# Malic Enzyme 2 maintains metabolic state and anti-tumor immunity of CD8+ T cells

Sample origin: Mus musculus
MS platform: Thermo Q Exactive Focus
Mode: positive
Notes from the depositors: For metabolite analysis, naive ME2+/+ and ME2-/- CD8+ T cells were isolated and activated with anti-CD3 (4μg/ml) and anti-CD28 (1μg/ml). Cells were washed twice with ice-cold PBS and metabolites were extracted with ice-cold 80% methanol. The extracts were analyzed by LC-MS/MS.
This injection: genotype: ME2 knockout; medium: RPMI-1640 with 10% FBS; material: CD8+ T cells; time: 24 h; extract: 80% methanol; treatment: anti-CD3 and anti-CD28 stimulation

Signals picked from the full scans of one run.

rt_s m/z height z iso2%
182 818.606 3.1e6 1 29
182 796.584 3.0e6 1 -
182 764.522 2.9e6 1 -
182 89.954 2.8e6 - -
182 89.619 2.8e6 - -
182 274.274 1.9e8 1 1
182 732.554 3.1e7 1 8
182 760.586 1.6e7 1 13
182 318.300 7.6e6 1 -
182 706.538 7.6e6 1 10
182 704.523 7.2e6 1 -
182 768.555 6.3e6 1 22
182 678.507 2.8e6 1 -
183 290.269 9.9e6 1 -
183 701.559 4.2e6 1 -
183 428.373 2.5e6 1 -
184 400.342 1.4e7 1 3
184 482.324 8.5e6 1 4
184 426.357 4.2e6 1 -
184 703.575 2.5e6 1 -
185 524.371 2.8e7 1 5
185 543.343 5.7e6 - -
186 522.355 7.7e6 1 -
186 546.354 3.0e6 1 -
186 454.292 2.6e6 1 -
187 496.340 2.6e7 1 4
187 507.272 2.7e6 1 -
187 518.322 2.5e6 1 -
188 226.180 4.4e6 1 -
188 437.193 3.6e6 1 6
189 266.173 3.2e6 1 -
190 382.441 1.4e7 1 4
190 246.243 1.1e7 1 -
192 332.331 1.2e7 1 -
192 304.300 7.8e7 1 2
193 281.295 2.6e6 1 -
194 473.265 8.1e6 1 4
194 258.279 4.7e6 1 -
199 230.248 5.8e6 1 -
209 335.106 3.7e6 1 4
212 274.274 1.5e7 1 -
212 309.127 7.4e6 1 5
214 226.180 2.5e6 1 -
215 304.300 4.1e6 1 3
216 338.342 2.6e6 1 3
280 808.585 7.6e6 1 -
282 806.569 3.1e6 1 -
283 810.601 5.0e6 1 14
285 782.569 1.7e7 1 -
292 784.583 3.5e6 1 -
296 758.569 4.8e6 1 -
297 760.585 3.2e6 1 13
301 732.554 3.3e6 1 -
369 304.300 2.6e6 1 2
461 552.060 2.5e6 - -
468 719.058 2.8e6 - -
468 553.059 2.5e6 - -
469 713.067 1.6e7 1 78
469 709.073 5.8e6 1 -
471 177.043 2.6e6 - -
471 338.050 2.6e6 - -
472 711.070 1.2e7 1 -
472 717.061 6.6e6 - -
473 524.371 4.0e7 1 5
473 179.040 2.7e6 - -
474 522.355 1.3e7 1 -
476 496.340 6.6e7 1 4
476 482.324 3.9e6 1 3
477 482.360 3.0e6 1 5
506 140.002 4.5e6 1 -
509 140.002 5.2e6 - -
513 181.029 2.9e6 - -
515 140.002 5.9e6 - -
537 174.160 2.7e6 - -
540 532.124 2.7e6 1 13
545 158.013 3.1e6 - -
547 140.002 7.7e6 - -
552 174.160 3.5e6 1 -
557 140.002 8.3e6 - -
558 118.086 3.0e6 - -
561 353.117 4.5e6 1 4
562 118.086 3.4e6 - -
562 220.118 3.2e6 1 -
567 181.028 7.1e6 1 -
568 140.002 1.3e7 1 1
568 158.012 5.3e6 1 1
568 165.051 3.1e6 1 16
572 140.002 9.6e6 - -
575 140.002 7.3e6 - -
576 126.022 4.0e6 - -
580 126.022 1.3e7 - -
585 118.086 5.1e6 - -
585 335.106 3.6e6 1 4
586 232.154 1.5e7 1 1
586 126.022 1.3e7 1 1
587 166.086 5.6e6 1 -
587 353.116 4.5e6 1 5
587 120.081 2.7e6 1 -
589 132.102 5.8e6 - -
591 132.102 8.1e6 - -
593 126.022 1.1e7 - -
598 86.096 4.1e6 - -
601 86.096 7.1e6 - -
601 118.086 7.0e6 - -
603 86.096 6.1e6 1 -
604 118.086 9.0e6 - -
607 132.102 1.5e7 1 -
607 86.096 7.4e6 - -
610 118.086 9.3e6 - -
612 118.086 1.0e7 - -
617 132.102 7.4e6 - -
620 104.992 2.7e6 - -
628 118.086 1.3e7 - -
628 104.992 3.1e6 - -
629 86.096 4.5e6 - -
630 118.086 1.4e7 - -
631 126.022 5.3e6 - -
632 86.096 6.4e6 - -
633 132.102 1.0e7 - -
635 185.165 8.1e6 1 -
635 86.096 6.1e6 - -
637 118.086 1.5e7 - -
637 104.992 4.2e6 - -
638 140.002 9.2e6 - -
641 218.139 6.1e6 1 -
641 104.992 4.7e6 - -
642 118.086 1.5e7 - -
646 181.028 7.1e6 - -
646 165.051 2.9e6 1 -
648 140.002 1.5e7 - -
649 118.086 1.7e7 - -
650 181.028 8.3e6 1 1
650 158.012 5.9e6 - -
650 104.992 5.7e6 - -
650 165.051 3.5e6 1 15
650 262.982 3.3e6 1 2
650 180.978 2.8e6 1 -
651 126.022 7.4e6 - -
656 140.068 8.4e6 - -
657 118.086 7.3e7 1 -
658 118.086 8.6e7 1 -
658 140.068 1.2e7 1 -
658 119.090 4.8e6 1 -
658 126.022 1.2e7 - -
661 118.086 6.9e7 - -
661 104.992 4.8e6 - -
664 140.002 1.3e7 - -
666 165.051 2.7e6 - -
667 181.028 7.2e6 - -
675 104.992 5.3e6 - -
677 126.022 8.9e6 - -
680 180.978 2.6e6 - -
682 104.107 4.8e7 - -
682 126.022 1.3e7 - -
684 140.002 1.4e7 - -
684 181.028 8.2e6 - -
684 104.992 4.9e6 1 -
685 104.107 1.2e8 1 -
685 165.051 2.9e6 - -
689 104.107 1.2e8 - -
689 165.051 3.2e6 - -
690 126.022 2.4e7 - -
691 104.107 1.1e8 1 -
692 104.992 5.1e6 - -
693 104.107 1.2e8 1 -
693 181.028 8.2e6 - -
695 104.107 9.9e7 1 -
697 104.107 8.9e7 - -
697 142.134 2.6e6 1 -
697 125.107 2.4e6 - -
699 116.071 3.4e6 - -
700 126.022 3.0e7 - -
701 193.118 1.2e7 1 -
703 126.022 3.4e7 1 5
703 169.986 3.5e6 - -
704 116.071 6.9e6 - -
704 148.004 3.9e6 - -
705 118.086 4.0e6 1 -
705 72.081 3.5e6 - -
707 126.022 3.1e7 - -
709 104.107 1.5e7 - -
711 116.071 7.3e6 - -
712 104.107 1.1e7 - -
712 122.081 6.8e6 - -
712 104.992 3.0e6 - -
713 72.081 2.5e6 - -
714 181.029 3.5e6 - -
715 204.123 1.3e8 1 1
715 205.126 1.3e7 1 1
717 122.081 1.1e7 - -
717 181.028 3.4e6 - -
722 205.068 1.1e7 1 2
723 241.155 2.5e6 1 -
724 122.081 3.1e7 1 -
726 116.071 1.2e7 - -
726 104.071 4.1e6 - -
728 122.081 1.1e8 - -
728 181.029 2.6e6 - -
729 140.002 4.5e6 - -
729 104.107 2.9e6 - -
731 104.071 9.3e6 1 -
732 122.081 9.9e7 1 1
735 122.081 4.6e7 - -
737 116.071 3.4e7 - -
737 383.116 4.6e6 1 3
738 203.053 2.8e7 1 1
740 116.071 4.4e7 1 -
740 117.074 2.5e6 1 -
741 70.065 3.2e6 1 -
745 248.149 4.4e6 1 -
746 240.095 1.0e7 1 1
752 140.002 5.1e6 - -
762 140.002 5.6e6 - -
769 140.002 5.5e6 - -
773 140.002 5.9e6 - -
773 74.096 2.8e6 - -
789 74.096 3.5e6 - -
795 308.091 1.6e7 1 -
795 140.002 7.8e6 - -
795 181.028 3.1e6 - -
798 330.073 4.6e6 - -
804 132.066 5.3e6 - -
808 132.077 1.3e7 - -
809 74.096 3.5e6 - -
810 140.002 1.1e7 - -
810 148.060 6.4e6 - -
810 90.055 2.8e6 - -
810 158.012 2.7e6 - -
812 181.028 4.3e6 - -
818 103.039 4.1e6 1 -
819 162.112 1.9e8 1 1
819 163.116 1.6e7 1 -
824 140.002 1.5e7 - -
824 181.028 5.4e6 - -
824 158.012 3.6e6 - -
827 98.975 2.5e6 - -
828 147.076 8.6e6 - -
828 169.058 5.5e6 - -
829 74.096 3.7e6 - -
829 90.055 2.7e6 - -
831 140.002 1.5e7 - -
831 130.050 8.4e6 - -
833 147.076 1.9e7 - -
834 169.058 1.1e7 1 -
834 191.040 3.2e6 1 -
836 147.076 4.5e7 1 1
836 131.053 2.4e6 1 -
837 148.060 8.7e7 1 -
837 330.073 2.3e7 1 4
837 84.044 1.8e7 1 -
837 104.071 7.0e6 - -
837 229.154 5.2e6 1 -
837 102.055 5.0e6 - -
837 181.028 4.5e6 - -
837 352.055 2.6e6 1 -
838 308.091 1.3e8 1 5
838 346.047 1.9e7 1 9
838 185.032 5.4e6 1 7
838 368.029 3.1e6 - -
838 86.060 2.6e6 - -
840 140.002 1.2e7 - -
840 133.061 7.4e6 - -
840 134.045 4.0e6 - -
841 384.002 3.1e6 1 16
842 94.930 5.8e6 - -
844 146.117 1.7e7 1 -
844 176.875 7.4e6 - -
844 88.039 4.4e6 - -
844 193.982 3.4e6 - -
844 116.034 3.2e6 - -
844 380.949 3.0e6 1 22
844 241.154 2.6e6 1 -
845 209.956 1.4e7 1 15
845 247.912 6.5e6 1 -
846 296.066 4.2e7 1 7
846 258.110 3.6e7 1 -
846 94.929 1.2e7 - -
846 280.092 2.6e6 - -
848 136.940 3.9e7 - -
848 181.028 3.8e6 - -
849 176.875 3.7e7 - -
849 234.917 1.2e7 - -
849 140.002 1.1e7 - -
849 178.873 7.9e6 - -
849 158.165 2.6e6 - -
851 160.133 2.5e7 1 -
851 216.063 4.2e6 - -
851 361.057 4.1e6 1 8
851 306.075 3.8e6 1 -
851 254.019 3.7e6 - -
852 136.940 5.4e7 - -
852 646.045 2.8e6 1 -
852 608.089 2.8e6 1 -
853 181.028 3.5e6 - -
855 94.930 2.1e7 - -
855 218.943 3.8e6 - -
855 294.929 3.3e6 - -
855 96.928 3.1e6 - -
856 174.886 4.8e6 - -
858 136.940 5.8e7 - -
858 94.930 2.1e7 - -
858 234.917 1.9e7 - -
858 212.842 1.2e7 - -
858 268.809 3.1e6 - -
859 176.875 6.6e7 - -
859 178.873 1.5e7 - -
859 332.894 6.8e6 1 30
859 236.915 4.4e6 - -
860 138.938 9.0e6 1 -
860 314.787 2.8e6 - -
862 136.940 5.8e7 - -
862 94.930 2.4e7 - -
862 160.901 6.8e6 - -
863 356.076 2.7e6 1 -
864 664.116 1.2e7 1 5
864 702.072 4.2e6 1 8
865 160.901 6.6e6 - -
865 378.036 2.6e6 - -
867 140.002 1.0e7 - -
867 340.081 5.6e6 1 5
867 181.028 3.5e6 - -
867 158.012 2.5e6 - -
868 322.070 3.2e6 1 -
868 74.096 2.6e6 - -
869 196.878 3.7e6 - -
869 144.927 3.6e6 - -
869 447.067 3.1e6 - -
869 174.896 2.5e6 - -
872 180.904 1.2e7 - -
872 278.881 1.1e7 - -
872 158.922 7.3e6 - -
872 300.863 4.4e6 - -
873 398.839 7.1e6 - -
873 518.798 2.9e6 - -
873 420.821 2.7e6 - -
874 240.925 1.9e7 - -
874 600.801 9.2e6 - -
874 480.842 7.9e6 - -
874 360.883 7.3e6 - -
874 120.966 5.7e6 - -
874 338.901 4.5e6 - -
874 458.860 4.3e6 - -
874 428.036 3.3e6 - -
874 862.700 2.7e6 - -
874 720.760 2.5e6 - -
874 578.819 2.5e6 - -
875 742.742 6.4e6 1 7
875 142.948 1.3e8 - -
875 262.907 1.2e8 - -
875 382.865 6.5e7 - -
875 502.824 2.5e7 - -
875 524.806 1.4e7 - -
875 622.783 1.4e7 - -
875 244.896 7.6e6 - -
875 644.765 6.8e6 - -
875 764.724 4.1e6 - -
875 124.937 3.8e6 - -
875 450.018 3.4e6 - -
876 104.992 1.3e8 - -
876 284.889 5.9e7 - -
876 404.847 3.3e7 - -
876 186.912 2.2e7 - -
876 426.829 2.0e7 - -
876 546.788 9.9e6 - -
876 666.747 4.1e6 - -
876 786.706 3.4e6 - -
876 688.729 3.1e6 - -
878 306.871 3.2e7 - -
878 366.892 1.4e7 - -
878 448.811 1.1e7 - -
878 568.770 5.8e6 - -
878 530.814 4.3e6 - -
878 470.793 3.9e6 - -
878 635.141 3.9e6 - -
878 590.752 3.7e6 - -
878 508.832 3.0e6 - -
878 613.159 2.9e6 1 -
879 104.992 2.3e8 - -
879 164.930 1.6e8 - -
879 388.874 2.3e7 - -
879 226.904 8.8e6 - -
879 328.853 8.4e6 - -
879 657.123 3.6e6 - -
879 144.985 3.2e6 - -
879 288.860 2.7e6 - -
879 576.841 2.7e6 - -
879 679.105 2.6e6 - -
880 246.933 6.1e7 - -
880 328.936 3.1e7 - -
880 470.877 1.3e7 - -
880 410.855 9.5e6 - -
880 552.880 7.9e6 - -
880 308.907 7.8e6 - -
880 492.859 6.5e6 - -
880 434.900 3.8e6 - -
880 574.861 3.4e6 - -
880 612.818 2.9e6 - -
881 268.915 6.0e7 1 -
881 350.918 6.0e7 1 -
881 410.939 1.0e7 - -
